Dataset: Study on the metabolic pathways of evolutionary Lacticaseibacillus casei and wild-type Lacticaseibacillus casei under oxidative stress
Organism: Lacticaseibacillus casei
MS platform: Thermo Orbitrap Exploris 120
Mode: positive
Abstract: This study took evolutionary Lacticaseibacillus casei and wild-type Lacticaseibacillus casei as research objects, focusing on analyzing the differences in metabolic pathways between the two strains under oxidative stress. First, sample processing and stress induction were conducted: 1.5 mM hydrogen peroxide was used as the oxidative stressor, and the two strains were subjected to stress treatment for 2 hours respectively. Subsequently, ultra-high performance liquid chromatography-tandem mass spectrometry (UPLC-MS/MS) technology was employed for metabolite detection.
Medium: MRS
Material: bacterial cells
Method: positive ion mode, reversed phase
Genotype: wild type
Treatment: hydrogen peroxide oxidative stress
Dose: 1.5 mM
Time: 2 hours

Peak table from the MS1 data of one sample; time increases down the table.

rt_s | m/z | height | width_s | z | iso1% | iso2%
172 | 335.1634 | 2.1e6 | 3 | 2 | 37 | -
172 | 501.2672 | 1.5e7 | 2 | 1 | 22 | -
172 | 541.2495 | 1.2e7 | 2 | 2 | 51 | -
172 | 418.7044 | 7.1e6 | 2 | - | - | -
172 | 402.1929 | 5.5e6 | 2 | 2 | 49 | -
172 | 642.3098 | 4.5e6 | 2 | 1 | 38 | -
172 | 390.1934 | 3.1e6 | 2 | 2 | 44 | -
172 | 387.2243 | 2.7e6 | 2 | - | - | -
172 | 432.7193 | 2.6e6 | 2 | 2 | 51 | -
172 | 836.4028 | 2.5e6 | 2 | - | - | -
173 | 400.2197 | 9.9e6 | 3 | 1 | 20 | -
173 | 300.6712 | 6.4e6 | 3 | 2 | 44 | -
173 | 797.3804 | 4.9e6 | 3 | 1 | 45 | -
173 | 79.8697 | 4.6e6 | 1 | - | - | -
173 | 597.7925 | 3.1e6 | 3 | 2 | 57 | -
173 | 546.2830 | 3.0e6 | 4 | 2 | 59 | -
173 | 399.2173 | 2.4e6 | 2 | - | - | -
173 | 486.2402 | 2.2e6 | 2 | 3 | 75 | -
173 | 497.1893 | 2.1e6 | 2 | 3 | 136 | -
173 | 363.2007 | 2.0e6 | 2 | 2 | 34 | -
173 | 698.7838 | 2.0e6 | 3 | 2 | 79 | -
173 | 747.3372 | 1.9e6 | 2 | 2 | 49 | -
173 | 357.2134 | 4.9e6 | 2 | - | - | -
173 | 271.6321 | 2.2e6 | 2 | - | - | -
173 | 477.2195 | 1.3e7 | 2 | 1 | 23 | -
173 | 167.0998 | 4.9e6 | 2 | - | - | -
173 | 618.7973 | 4.1e6 | 3 | 2 | 67 | -
173 | 569.7596 | 3.1e6 | 4 | 2 | 53 | -
173 | 237.6497 | 2.8e6 | 2 | - | - | -
173 | 641.3270 | 2.1e6 | 2 | - | - | -
174 | 360.2130 | 1.2e7 | 2 | 1 | 15 | -
174 | 465.2383 | 9.4e6 | 2 | 2 | 45 | -
174 | 442.2419 | 5.8e6 | 2 | 1 | 19 | -
174 | 333.1929 | 2.4e6 | 2 | 1 | 33 | -
174 | 299.6815 | 2.4e6 | 2 | - | - | -
174 | 612.2995 | 1.2e7 | 5 | 1 | 37 | 9
174 | 179.1285 | 6.2e6 | 2 | 2 | 25 | -
174 | 290.1713 | 3.6e6 | 4 | - | - | -
174 | 290.1605 | 3.0e6 | 2 | - | - | -
174 | 504.2491 | 1.4e7 | 3 | 2 | 53 | -
